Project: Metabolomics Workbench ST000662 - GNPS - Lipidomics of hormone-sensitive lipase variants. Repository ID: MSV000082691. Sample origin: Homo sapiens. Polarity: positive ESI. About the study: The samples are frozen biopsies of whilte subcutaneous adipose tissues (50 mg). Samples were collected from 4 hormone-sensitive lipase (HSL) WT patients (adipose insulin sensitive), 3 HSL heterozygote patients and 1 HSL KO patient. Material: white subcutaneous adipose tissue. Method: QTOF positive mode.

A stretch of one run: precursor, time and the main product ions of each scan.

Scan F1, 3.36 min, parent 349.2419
- LARGE (>20%): 207.152 349.244
- MEDIUM (5-20%): 116.969 195.036 307.178 307.980 331.368
- SMALL (<5%): 57.074 84.082 97.971 123.062 127.055 134.978 137.064 149.023 152.061 161.855 164.078 181.070 206.095 229.913 248.128 265.173 265.966 266.122 266.151 266.224 279.953

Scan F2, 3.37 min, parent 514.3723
- LARGE (>20%): 317.321 335.335 339.289 479.374 514.373
- MEDIUM (5-20%): 59.065 95.087 153.095 155.089 177.161 185.159 197.180 207.204 333.325 353.338 363.326 375.322 377.301 391.359 419.350 419.374 456.251 463.356 479.338 497.273
- SMALL (<5%): 463.338 479.351 496.396

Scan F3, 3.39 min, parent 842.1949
- LARGE (>20%): 648.168 648.200
- MEDIUM (5-20%): 586.183 616.174 619.164 620.170 630.001 630.160 824.187
- SMALL (<5%): 605.150

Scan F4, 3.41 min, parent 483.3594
- LARGE (>20%): 483.357
- MEDIUM (5-20%): 59.064 465.364 466.362
- SMALL (<5%): 59.091 89.058 98.977 119.085 133.086 167.072 177.167 195.028 283.172 289.140 307.294 308.306 382.306 423.334 424.341 425.291 425.305 425.323 441.241 441.336 442.335 447.381 448.386 450.310

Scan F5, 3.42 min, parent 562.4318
- LARGE (>20%): 426.347 444.361 504.381 562.433
- MEDIUM (5-20%): 421.361
- SMALL (<5%): 59.064

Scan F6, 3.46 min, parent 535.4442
- LARGE (>20%): 59.063 195.035 427.357 445.365 535.444
- MEDIUM (5-20%): 134.978 165.090 341.296 370.011 382.250 398.046 412.101 428.093 431.241 440.142 475.218 475.312 482.348 491.353 500.393 517.290
- SMALL (<5%): 244.130 440.125 441.986 460.955 475.355 476.290 494.317

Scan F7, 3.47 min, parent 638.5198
- LARGE (>20%): 621.492 638.520
- SMALL (<5%): 59.063 89.061 97.101 133.086 177.111 195.038 265.160 371.225 402.337 464.954 533.438 576.814 578.297 579.130 603.543 620.181 620.374 620.525 630.458 636.532

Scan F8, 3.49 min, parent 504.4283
- LARGE (>20%): 195.037 428.364 446.376 504.427
- MEDIUM (5-20%): 116.968 165.091 469.383
- SMALL (<5%): 59.063

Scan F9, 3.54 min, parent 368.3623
- LARGE (>20%): 59.064 368.361
- MEDIUM (5-20%): 101.060 351.236
- SMALL (<5%): 102.093 333.201

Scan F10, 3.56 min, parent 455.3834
- LARGE (>20%): 59.063 395.284 397.326 414.267
- MEDIUM (5-20%): 261.115 323.227 363.331 367.188 383.173 395.202 395.250 397.183 413.261 420.358 437.323 438.333 440.248
- SMALL (<5%): 98.976 395.072 411.203 413.280 437.347

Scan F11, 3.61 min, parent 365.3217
- LARGE (>20%): 365.325
- MEDIUM (5-20%): 84.087 195.036 282.144
- SMALL (<5%): 59.070 84.081 99.064 116.969 127.084 147.120 149.025 165.095 171.109 180.075 181.097 197.097 203.052 222.085 222.125 236.147 263.193 264.132 305.103 306.182 307.202 323.200 323.221

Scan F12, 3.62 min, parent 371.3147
- LARGE (>20%): 116.968 195.035 329.007
- MEDIUM (5-20%): 59.064 129.055 134.978 147.068 159.016 184.855 268.953 310.997 353.042 371.314
- SMALL (<5%): 192.896 355.074

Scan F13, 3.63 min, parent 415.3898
- LARGE (>20%): 59.065 59.081 303.087 379.336 397.343 415.392
- MEDIUM (5-20%): 147.120 211.148 221.076 221.130 292.237 355.073 387.353 397.400

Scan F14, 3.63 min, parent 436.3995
- LARGE (>20%): 149.022 419.374 436.399
- MEDIUM (5-20%): 71.090 133.085 161.130 195.037 195.123 251.047 391.284
- SMALL (<5%): 89.062 401.306 418.349 418.378 419.311

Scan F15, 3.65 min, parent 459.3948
- LARGE (>20%): 59.063 459.395
- MEDIUM (5-20%): 59.072 69.077 177.126 347.172 382.329 403.237 417.341 424.332 424.370 441.337 442.344 442.381 442.390
- SMALL (<5%): 123.115 137.127 165.085 177.052 177.165 203.180 403.258 417.323

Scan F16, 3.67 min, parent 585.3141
- LARGE (>20%): 195.036
- MEDIUM (5-20%): 116.969 585.314

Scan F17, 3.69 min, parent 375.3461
- LARGE (>20%): 232.981 293.006 314.988 375.350
- MEDIUM (5-20%): 139.124 146.876 151.096 195.034 250.182 256.966 292.132 315.992 333.185
- SMALL (<5%): 145.098 183.210

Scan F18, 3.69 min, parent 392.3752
- LARGE (>20%): 149.023 150.027
- MEDIUM (5-20%): 167.035 168.038 280.163 375.348

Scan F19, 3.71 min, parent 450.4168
- LARGE (>20%): 59.064 151.096 347.315 433.388 450.417
- MEDIUM (5-20%): 60.084 89.063 133.085 195.034 329.301 341.053 390.266 390.347 390.970
- SMALL (<5%): 60.067 197.220

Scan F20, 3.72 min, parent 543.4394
- LARGE (>20%): 508.343 543.434
- MEDIUM (5-20%): 59.063 349.155 349.235 502.381 508.396 526.349
- SMALL (<5%): 59.086 135.118 195.034 209.098 225.011 226.009 430.824 439.829 466.361 483.193 483.235 525.354 525.377 525.421 526.371 541.704

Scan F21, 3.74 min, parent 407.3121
- LARGE (>20%): 407.313
- MEDIUM (5-20%): 195.035 392.257
- SMALL (<5%): 57.073 84.081 95.088 116.969 137.096 140.940 149.022 167.034 177.163 221.085 264.137 266.145 349.191 351.216

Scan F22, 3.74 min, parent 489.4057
- LARGE (>20%): 59.062 454.362 489.409
- MEDIUM (5-20%): 59.073 195.036 204.984 295.131 295.190 295.222 342.303 377.190 429.255 429.378

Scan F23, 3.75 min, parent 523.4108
- LARGE (>20%): 59.064 312.301 446.121 523.411
- MEDIUM (5-20%): 195.042 311.294 428.362 430.090 505.269
- SMALL (<5%): 59.083 342.022 482.251

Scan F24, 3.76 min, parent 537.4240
- LARGE (>20%): 59.063 428.360 429.367 447.375 477.359 505.447 537.420
- MEDIUM (5-20%): 151.037 165.090 166.094 195.039 201.050 417.328 417.353 428.393 446.369 477.381 504.311
- SMALL (<5%): 281.049 347.280 519.366

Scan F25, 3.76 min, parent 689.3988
- LARGE (>20%): 195.036 689.396
- MEDIUM (5-20%): 116.968

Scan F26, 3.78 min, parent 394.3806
- LARGE (>20%): 59.064 232.984 293.004 377.328 394.379
- MEDIUM (5-20%): 146.875 148.890 149.025 150.025 151.028 201.042 240.137 293.215 311.021 311.143 353.063 377.351
- SMALL (<5%): 240.169 334.230

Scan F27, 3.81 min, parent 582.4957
- LARGE (>20%): 195.035 582.495
- MEDIUM (5-20%): 371.053 389.065 502.344 564.391
- SMALL (<5%): 133.100 147.103 147.119 183.120 185.131 197.130 221.151 247.164 329.003 341.214 352.237 360.240 361.251 363.276 436.296 490.335 490.359 522.258 522.316 565.087 565.392 565.471

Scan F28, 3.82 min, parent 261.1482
- LARGE (>20%): 98.977 158.998 159.033 160.036 201.039
- MEDIUM (5-20%): 99.981 140.003 141.003 159.997 160.010 178.065 200.023 201.024 201.061 201.117 219.085 220.056 243.099
- SMALL (<5%): 59.064 98.941 177.081

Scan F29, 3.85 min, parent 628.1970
- LARGE (>20%): 223.063 266.998 281.049 355.069 371.101 445.121 628.194
- MEDIUM (5-20%): 207.033 297.083 341.018 429.087 446.970 593.155
- SMALL (<5%): 241.075 439.340

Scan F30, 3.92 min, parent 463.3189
- LARGE (>20%): 445.385 463.319
- MEDIUM (5-20%): 428.361
- SMALL (<5%): 59.064 133.095 151.074 165.088 166.089 167.087 177.091 179.088 203.106 217.119 404.359 427.360 430.088 446.325 446.370
